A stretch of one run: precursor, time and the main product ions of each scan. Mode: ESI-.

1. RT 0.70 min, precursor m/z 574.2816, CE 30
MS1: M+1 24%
	61.9890, 100.0
	126.0582, 4.8
	251.1081, 4.4
	276.2027, 6.5
	277.2143, 10.5
	278.2184, 14.3

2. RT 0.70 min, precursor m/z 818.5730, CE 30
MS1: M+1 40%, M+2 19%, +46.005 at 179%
	602.5466, 5.1
	697.4601, 3.7
	698.4768, 3.7
	741.5175, 5.0
	744.5486, 100.0
	756.5562, 4.4
	766.5210, 6.7
	768.5401, 4.5
	782.6026, 13.2
	782.6267, 12.6
	784.5514, 23.9
	786.5620, 21.7

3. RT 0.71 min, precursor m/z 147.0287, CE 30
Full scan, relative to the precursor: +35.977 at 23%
	44.9986, 20.7
	57.9769, 11.7
	59.0131, 5.9
	61.9888, 100.0

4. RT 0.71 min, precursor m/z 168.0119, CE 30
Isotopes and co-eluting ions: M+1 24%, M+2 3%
	55.0195, 50.5
	95.9367, 100.0

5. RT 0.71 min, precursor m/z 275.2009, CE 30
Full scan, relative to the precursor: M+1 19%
	59.0137, 100.0
	69.0381, 6.8
	89.0257, 7.7
	103.0297, 33.0
	121.0358, 44.8
	159.0797, 30.8
	198.0864, 45.8
	203.1797, 11.6
	255.2275, 91.0

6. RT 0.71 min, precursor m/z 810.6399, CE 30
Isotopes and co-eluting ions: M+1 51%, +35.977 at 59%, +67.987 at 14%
	570.4943, 1.1
	630.5826, 4.5
	648.5872, 2.1
	736.4960, 1.8
	736.5290, 1.7
	750.5510, 32.2
	750.6019, 1.9
	810.6456, 100.0

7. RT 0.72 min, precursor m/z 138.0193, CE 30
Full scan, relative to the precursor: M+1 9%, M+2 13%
	45.9943, 10.9
	77.9676, 18.9
	92.0298, 30.8
	108.0206, 100.0
	138.0213, 75.3

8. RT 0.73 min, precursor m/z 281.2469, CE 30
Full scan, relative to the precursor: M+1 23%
	96.9659, 0.5
	263.2386, 1.2
	281.2472, 100.0

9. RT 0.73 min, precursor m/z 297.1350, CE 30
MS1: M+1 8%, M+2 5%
	65.9981, 32.8
	96.9597, 43.0
	97.0277, 1.6
	156.0514, 3.6
	157.0385, 2.8
	172.0485, 5.2
	184.0504, 11.8
	198.0356, 2.5
	201.0656, 1.8
	208.0493, 2.3
	230.0915, 4.8
	244.0740, 3.5
	251.0551, 4.0
	297.1347, 100.0

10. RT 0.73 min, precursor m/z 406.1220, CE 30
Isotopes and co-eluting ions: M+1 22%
	45.0350, 3.3
	65.9987, 5.5
	78.0339, 5.4
	112.0391, 33.3
	124.0402, 50.7
	156.0674, 61.6
	159.0550, 12.4
	163.0507, 100.0
	184.0576, 11.7
	191.0464, 40.4
	196.0599, 32.0
	237.0901, 58.9
	249.0888, 3.9
	328.1353, 11.2

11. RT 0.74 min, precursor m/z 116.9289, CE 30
	99.9274, 100.0

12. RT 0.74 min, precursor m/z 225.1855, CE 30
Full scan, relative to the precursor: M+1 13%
	45.0011, 23.3
	59.0155, 100.0
	66.0008, 21.2
	80.9673, 15.6
	225.1887, 52.1

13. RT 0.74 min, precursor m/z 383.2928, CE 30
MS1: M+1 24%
	59.0158, 26.4
	66.0000, 11.2
	78.9205, 29.3
	87.0070, 18.0
	138.0582, 9.7
	147.0293, 16.7
	253.2253, 8.8
	347.2535, 100.0
	365.2713, 21.0

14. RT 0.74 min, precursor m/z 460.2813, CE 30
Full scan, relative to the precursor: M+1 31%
	61.9898, 7.7
	78.9606, 7.7
	126.0573, 3.5
	135.9813, 5.5
	192.0065, 19.6
	254.2300, 6.3
	267.2705, 22.8
	273.0708, 3.9
	403.2605, 100.0
	432.2485, 11.4

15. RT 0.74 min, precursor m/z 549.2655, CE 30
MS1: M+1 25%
	61.9900, 4.1
	235.0816, 4.0
	251.1973, 4.1
	253.0970, 12.4
	253.2190, 100.0

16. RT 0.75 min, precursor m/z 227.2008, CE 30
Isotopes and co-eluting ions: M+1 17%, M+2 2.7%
	57.9752, 10.5
	59.0147, 42.5
	137.0142, 16.2
	209.1901, 100.0

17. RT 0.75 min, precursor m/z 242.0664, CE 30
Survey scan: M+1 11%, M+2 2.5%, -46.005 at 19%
	43.0197, 5.0
	61.9893, 64.6
	65.0038, 28.3
	65.9992, 11.5
	67.0206, 6.3
	92.0142, 100.0
	96.9619, 6.3
	111.0069, 14.9
	120.0115, 44.3
	124.0069, 6.4
	134.0239, 5.9
	138.0523, 6.0
	139.0428, 7.6

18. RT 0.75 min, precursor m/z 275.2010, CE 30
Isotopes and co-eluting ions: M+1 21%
	59.0136, 100.0
	61.9888, 13.7
	65.9993, 28.2
	79.9602, 38.8
	149.1372, 7.1

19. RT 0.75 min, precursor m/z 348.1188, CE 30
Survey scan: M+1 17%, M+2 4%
	126.0562, 100.0

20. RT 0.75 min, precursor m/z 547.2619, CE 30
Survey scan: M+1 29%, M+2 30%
	126.0563, 33.8
	251.2020, 100.0
	253.0935, 27.8
	291.1630, 3.3
	329.2403, 14.1
	475.2491, 21.2
	503.2256, 8.7
	503.2499, 21.8

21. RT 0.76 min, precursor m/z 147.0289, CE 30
	45.0008, 13.5
	61.9890, 100.0

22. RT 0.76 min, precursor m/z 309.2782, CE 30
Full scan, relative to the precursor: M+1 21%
	41.0033, 1.4
	59.0157, 0.7
	61.9883, 5.9
	65.9986, 2.9
	80.9622, 0.8
	90.0281, 1.2
	94.0281, 1.2
	96.9571, 2.1
	279.2220, 0.7
	309.2788, 100.0

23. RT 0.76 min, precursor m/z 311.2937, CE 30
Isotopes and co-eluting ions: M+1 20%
	59.0152, 0.6
	61.9895, 2.5
	66.0027, 2.5
	96.9598, 3.1
	112.0375, 2.5
	311.2922, 100.0

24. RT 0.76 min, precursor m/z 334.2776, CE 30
	59.0143, 1.4
	78.9183, 1.7
	311.2936, 1.7
	316.2701, 1.7
	334.2807, 100.0

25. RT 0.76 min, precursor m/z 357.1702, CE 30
	59.0153, 0.9
	78.9158, 0.7
	183.0091, 2.6
	283.2722, 1.6
	311.2837, 0.7
	357.1741, 100.0

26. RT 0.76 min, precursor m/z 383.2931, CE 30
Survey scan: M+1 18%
	61.9899, 13.0
	78.9142, 33.0
	78.9221, 18.3
	87.0124, 57.8
	99.0096, 37.0
	112.0395, 39.3
	147.0311, 95.1
	267.0076, 53.9
	347.2529, 100.0
	347.2780, 46.2
	365.2743, 63.1

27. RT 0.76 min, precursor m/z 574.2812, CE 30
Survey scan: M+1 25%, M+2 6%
	61.9895, 100.0

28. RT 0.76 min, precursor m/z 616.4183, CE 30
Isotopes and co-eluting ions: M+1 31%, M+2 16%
	251.1013, 0.8
	331.2677, 0.9
	360.1765, 1.1
	616.4227, 100.0

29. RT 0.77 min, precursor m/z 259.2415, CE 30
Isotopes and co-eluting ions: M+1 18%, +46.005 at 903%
	59.0148, 48.6
	61.9927, 5.5
	78.9198, 100.0
	87.0146, 13.1
	98.9599, 14.0
	112.0422, 11.2

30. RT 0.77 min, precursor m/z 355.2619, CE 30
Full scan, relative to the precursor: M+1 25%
	112.0400, 60.0
	121.0404, 3.5
	128.0161, 10.7
	239.0526, 19.5
	240.0417, 100.0
	310.0471, 88.7
	337.0613, 28.9
	343.1585, 17.5

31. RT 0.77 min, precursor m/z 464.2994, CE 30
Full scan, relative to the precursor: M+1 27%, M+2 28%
	80.9151, 50.2
	143.0351, 100.0

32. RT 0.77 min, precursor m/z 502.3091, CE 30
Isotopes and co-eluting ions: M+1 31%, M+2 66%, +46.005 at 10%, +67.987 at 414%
	112.0464, 16.6
	119.9791, 8.6
	140.0350, 18.6
	141.0173, 15.5
	143.0345, 37.5
	192.0041, 10.9
	283.2569, 68.3
	303.2362, 41.0
	309.2780, 82.8
	331.2643, 100.0

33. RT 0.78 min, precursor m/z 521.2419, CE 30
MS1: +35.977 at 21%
	59.0125, 6.0
	115.0392, 16.8
	141.0173, 9.3
	143.0370, 60.9
	144.0349, 23.5
	161.0412, 29.8
	303.2286, 20.5
	304.2382, 13.7
	332.2655, 100.0

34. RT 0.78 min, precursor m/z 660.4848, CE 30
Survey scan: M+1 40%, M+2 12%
	376.2121, 0.7
	658.4117, 0.6
	660.4878, 100.0

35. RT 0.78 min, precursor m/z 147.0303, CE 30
	45.0005, 19.4
	45.9931, 7.8
	46.9973, 11.9
	61.9902, 100.0

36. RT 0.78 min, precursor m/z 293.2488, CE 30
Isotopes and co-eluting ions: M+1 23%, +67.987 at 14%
	66.0000, 8.1
	79.9564, 4.2
	80.9647, 2.1
	81.9545, 1.1
	96.9578, 3.5
	98.0337, 2.3
	109.0276, 1.8
	129.0438, 4.0
	293.2450, 100.0

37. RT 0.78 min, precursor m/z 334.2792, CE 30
	59.0162, 3.3
	61.9908, 6.7
	78.9200, 41.7
	147.0240, 6.9
	287.2742, 9.7
	331.2676, 100.0
	332.2723, 5.2

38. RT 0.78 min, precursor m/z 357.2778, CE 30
	183.0122, 100.0

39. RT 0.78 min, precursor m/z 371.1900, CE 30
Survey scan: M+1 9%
	111.0046, 0.7
	183.0107, 2.8
	253.2194, 1.0
	311.2998, 0.7
	357.1798, 1.0
	371.1898, 100.0

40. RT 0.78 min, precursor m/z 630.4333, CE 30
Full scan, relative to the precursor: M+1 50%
	327.2256, 0.5
	348.1835, 0.6
	628.4392, 0.5
	630.4397, 100.0

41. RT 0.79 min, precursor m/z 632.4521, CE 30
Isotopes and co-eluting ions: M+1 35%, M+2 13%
	376.2158, 0.5
	632.4572, 100.0

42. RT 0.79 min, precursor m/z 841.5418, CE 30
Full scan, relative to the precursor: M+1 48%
	229.1954, 5.5
	235.0813, 3.1
	253.0918, 27.1
	273.1840, 16.6
	275.1996, 9.6
	301.2175, 3.1
	303.2260, 10.5
	329.2474, 44.0
	331.2602, 100.0
	509.2740, 5.0
	632.4503, 20.7
	632.4716, 15.1
	780.5810, 3.4
	781.5928, 11.2

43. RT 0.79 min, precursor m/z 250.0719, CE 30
	61.9895, 66.0
	66.0016, 56.8
	78.9176, 70.4
	96.9571, 36.7
	97.0290, 36.7
	235.1179, 100.0

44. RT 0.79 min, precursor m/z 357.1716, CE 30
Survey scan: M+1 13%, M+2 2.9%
	78.9190, 0.7
	80.9144, 0.5
	169.9962, 1.2
	183.0086, 1.4
	183.0222, 0.8
	311.3011, 0.7
	357.1728, 100.0

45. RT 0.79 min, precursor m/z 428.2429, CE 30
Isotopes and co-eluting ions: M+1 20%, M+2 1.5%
	316.1237, 2.0
	331.2557, 0.6
	332.2704, 0.8
	428.2483, 100.0

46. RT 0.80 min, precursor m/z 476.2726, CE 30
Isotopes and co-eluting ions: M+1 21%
	192.0053, 4.6
	283.2634, 100.0
	476.2743, 27.1

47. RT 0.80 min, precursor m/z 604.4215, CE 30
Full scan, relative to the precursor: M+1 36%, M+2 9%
	124.0084, 0.5
	166.0188, 0.5
	301.2155, 1.1
	302.2178, 1.1
	348.1828, 1.2
	476.2776, 0.9
	604.4252, 100.0

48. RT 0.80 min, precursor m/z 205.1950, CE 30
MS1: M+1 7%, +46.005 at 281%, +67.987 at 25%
	59.0168, 100.0

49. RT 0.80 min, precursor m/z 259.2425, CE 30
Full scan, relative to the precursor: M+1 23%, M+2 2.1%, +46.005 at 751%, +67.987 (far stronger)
	66.0005, 5.5
	78.9195, 100.0
	80.9180, 6.1
	87.0133, 6.3
	96.9626, 3.3

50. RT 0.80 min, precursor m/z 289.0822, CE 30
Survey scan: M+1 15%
	65.9992, 53.8
	78.9211, 16.0
	80.9177, 16.2
	132.0081, 20.7
	141.0481, 100.0
	142.0281, 21.5
	169.0401, 31.3
	171.0233, 39.3
	186.0417, 16.4
	199.0433, 33.9
	205.0632, 17.2
	243.0370, 32.8
	256.2422, 77.0
	262.0594, 87.6

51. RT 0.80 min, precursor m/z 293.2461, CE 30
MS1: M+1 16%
	44.9992, 7.0
	65.9990, 100.0
	78.9215, 14.0
	79.9560, 53.9
	80.9710, 9.4
	96.9608, 12.9
	129.0430, 11.9

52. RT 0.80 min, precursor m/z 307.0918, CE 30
	66.0007, 72.9
	80.9169, 40.4
	106.0300, 34.7
	112.0381, 49.5
	136.0378, 34.9
	154.0596, 37.2
	163.0532, 43.0
	173.0375, 100.0
	203.0806, 53.3
	259.2505, 36.2
	285.2217, 31.6
	289.2533, 66.8
	303.2296, 48.9
	303.2392, 55.4

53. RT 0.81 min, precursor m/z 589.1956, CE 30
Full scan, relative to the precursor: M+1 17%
	78.9192, 100.0

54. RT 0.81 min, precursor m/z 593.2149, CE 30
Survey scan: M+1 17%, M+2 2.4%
	78.9198, 14.6
	80.9170, 100.0

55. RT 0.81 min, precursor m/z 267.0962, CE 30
	78.9195, 12.3
	80.9162, 100.0
	98.9581, 10.0
	168.0176, 4.9
	170.0349, 4.9
	196.0624, 13.2

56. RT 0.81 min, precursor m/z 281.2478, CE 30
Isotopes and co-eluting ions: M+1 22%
	281.2473, 100.0

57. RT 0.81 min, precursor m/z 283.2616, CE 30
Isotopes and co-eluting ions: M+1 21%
	265.2487, 0.9
	281.2444, 1.0
	283.2626, 100.0

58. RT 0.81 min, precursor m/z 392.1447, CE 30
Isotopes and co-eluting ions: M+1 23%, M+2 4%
	142.0502, 100.0

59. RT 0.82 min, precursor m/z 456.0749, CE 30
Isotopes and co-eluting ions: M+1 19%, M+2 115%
	78.9185, 46.8
	126.0556, 100.0

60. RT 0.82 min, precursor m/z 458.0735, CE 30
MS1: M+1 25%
	80.9166, 44.8
	126.0554, 100.0

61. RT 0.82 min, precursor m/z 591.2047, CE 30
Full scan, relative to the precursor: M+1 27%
	78.9186, 90.4
	80.9165, 100.0

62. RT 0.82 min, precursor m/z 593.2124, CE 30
	78.9188, 9.0
	80.9166, 100.0

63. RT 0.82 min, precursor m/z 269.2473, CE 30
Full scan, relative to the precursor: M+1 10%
	57.9751, 7.1
	59.0157, 3.6
	65.9991, 100.0
	67.0050, 19.0
	71.0156, 9.8
	78.9192, 62.9
	80.9190, 41.7
	112.0411, 24.6
	113.0453, 29.6
	269.2497, 83.7

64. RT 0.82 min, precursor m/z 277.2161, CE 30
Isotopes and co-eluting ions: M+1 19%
	59.0145, 9.1
	60.0193, 1.0
	61.9910, 5.3
	78.9208, 3.0
	79.9564, 3.0
	83.0515, 2.1
	127.0707, 1.5
	219.1454, 3.0
	233.2254, 3.1
	259.1929, 4.3
	277.2143, 100.0

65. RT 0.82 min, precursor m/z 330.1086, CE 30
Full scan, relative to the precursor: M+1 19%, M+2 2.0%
	41.9989, 7.3
	78.9216, 11.5
	80.9176, 13.1
	133.0762, 100.0
	161.0698, 6.2
	170.0537, 6.3
	196.0560, 11.3
	204.0254, 11.6
	212.0741, 11.8
	212.0857, 40.1
	240.0739, 10.0
	258.1238, 78.1
	279.2184, 12.2
	286.2594, 11.0

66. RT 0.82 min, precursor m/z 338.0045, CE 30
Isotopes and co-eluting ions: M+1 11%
	78.9187, 3.1
	80.9162, 100.0

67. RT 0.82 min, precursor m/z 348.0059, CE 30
	78.9188, 100.0

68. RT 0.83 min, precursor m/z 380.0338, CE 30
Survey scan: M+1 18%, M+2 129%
	78.9188, 100.0
	80.9174, 3.8
	87.0082, 3.3
	129.0172, 3.4
	130.0168, 13.7
	284.2708, 3.4

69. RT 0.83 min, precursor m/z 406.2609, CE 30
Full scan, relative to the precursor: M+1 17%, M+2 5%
	156.0652, 1.1
	406.2618, 100.0

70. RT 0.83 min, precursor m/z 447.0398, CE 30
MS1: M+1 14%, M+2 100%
	78.9190, 100.0
	80.9182, 19.1
	87.0097, 9.9
	98.0236, 5.5
	112.0469, 8.3
	129.0197, 15.8
	196.0777, 4.7
	208.0246, 11.3
	253.2170, 5.3
	255.2327, 61.5
	275.2044, 3.7
	291.0994, 3.8
	303.2316, 5.8
	406.2658, 6.7

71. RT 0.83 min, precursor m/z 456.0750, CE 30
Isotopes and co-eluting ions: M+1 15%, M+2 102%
	78.9191, 57.6
	126.0560, 100.0
	332.1617, 3.4

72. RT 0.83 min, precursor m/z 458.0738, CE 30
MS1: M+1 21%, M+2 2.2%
	80.9170, 53.2
	126.0557, 100.0

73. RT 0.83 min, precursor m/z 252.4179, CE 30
	65.9987, 22.8
	80.9180, 16.8
	127.0577, 100.0

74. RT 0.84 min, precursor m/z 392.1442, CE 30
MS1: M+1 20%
	142.0507, 100.0

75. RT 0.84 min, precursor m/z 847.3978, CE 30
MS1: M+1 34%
	78.9191, 100.0
	751.5424, 22.4
	753.5624, 29.5

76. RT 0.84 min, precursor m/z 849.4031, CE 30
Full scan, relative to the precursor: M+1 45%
	78.9194, 100.0
	80.9171, 87.6
	753.5623, 33.5
	755.5731, 5.4

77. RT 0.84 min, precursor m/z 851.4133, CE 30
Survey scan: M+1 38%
	78.9187, 31.1
	80.9170, 100.0
	755.5754, 4.7

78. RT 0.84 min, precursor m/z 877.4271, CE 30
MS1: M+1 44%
	78.9191, 20.6
	80.9172, 100.0
	781.5861, 3.1
	877.4232, 5.6

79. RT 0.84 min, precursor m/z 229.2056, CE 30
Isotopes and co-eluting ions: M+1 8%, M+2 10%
	59.0132, 20.4
	78.9208, 6.3
	79.9564, 7.9
	80.9166, 35.1
	96.9587, 100.0
	227.2007, 21.4

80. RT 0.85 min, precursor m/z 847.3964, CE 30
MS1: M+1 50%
	78.9192, 100.0
	751.5456, 7.6
	753.5630, 13.4

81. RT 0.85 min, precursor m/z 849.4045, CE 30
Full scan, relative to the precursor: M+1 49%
	78.9192, 100.0
	80.9170, 93.9
	753.5607, 14.5
	849.3997, 3.7

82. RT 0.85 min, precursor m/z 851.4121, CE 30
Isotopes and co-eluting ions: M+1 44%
	78.9189, 22.5
	80.9172, 100.0

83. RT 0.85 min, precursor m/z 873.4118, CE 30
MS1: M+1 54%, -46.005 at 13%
	78.9192, 100.0
	779.5714, 4.1
	873.4100, 4.1

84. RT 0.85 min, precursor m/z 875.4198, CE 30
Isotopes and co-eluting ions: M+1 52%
	78.9192, 100.0
	80.9169, 85.7
	779.5822, 3.0
	781.5938, 5.0
	875.4213, 5.9

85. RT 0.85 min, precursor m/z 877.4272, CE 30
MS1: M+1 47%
	78.9185, 18.6
	80.9170, 100.0
	781.5897, 4.7
	877.4268, 3.7

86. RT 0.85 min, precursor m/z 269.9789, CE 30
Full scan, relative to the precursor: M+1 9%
	80.9167, 100.0

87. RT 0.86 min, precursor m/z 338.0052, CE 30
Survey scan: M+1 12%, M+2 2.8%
	80.9172, 100.0

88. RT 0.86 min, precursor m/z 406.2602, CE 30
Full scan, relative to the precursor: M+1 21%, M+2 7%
	78.9160, 0.6
	406.2631, 100.0

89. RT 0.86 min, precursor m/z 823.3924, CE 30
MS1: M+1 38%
	78.9193, 100.0
	80.9167, 14.6
	406.2607, 6.7
	727.5550, 14.3
	729.5295, 7.4
	729.5704, 14.0

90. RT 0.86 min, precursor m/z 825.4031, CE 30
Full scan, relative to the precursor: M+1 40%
	78.9191, 100.0
	80.9168, 73.6
	273.1892, 3.7
	729.5576, 11.3
	731.5660, 4.1
	751.5450, 25.7

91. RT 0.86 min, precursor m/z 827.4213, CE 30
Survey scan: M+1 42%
	78.9188, 28.6
	80.9170, 33.2
	253.0914, 16.1
	273.1835, 25.6
	275.2006, 100.0
	511.2896, 29.2
	753.5522, 13.4

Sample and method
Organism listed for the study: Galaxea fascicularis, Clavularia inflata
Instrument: ABI Sciex 6600 TripleTOF
Sample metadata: treatment: heat stress (33 °C); material: whole coral holobiont; method: HILIC, negative mode; time: 72 h; chromatography: HILIC; ACQUITY UPLC BEH Amide (100 x 2.1mm,1.7um)
Study: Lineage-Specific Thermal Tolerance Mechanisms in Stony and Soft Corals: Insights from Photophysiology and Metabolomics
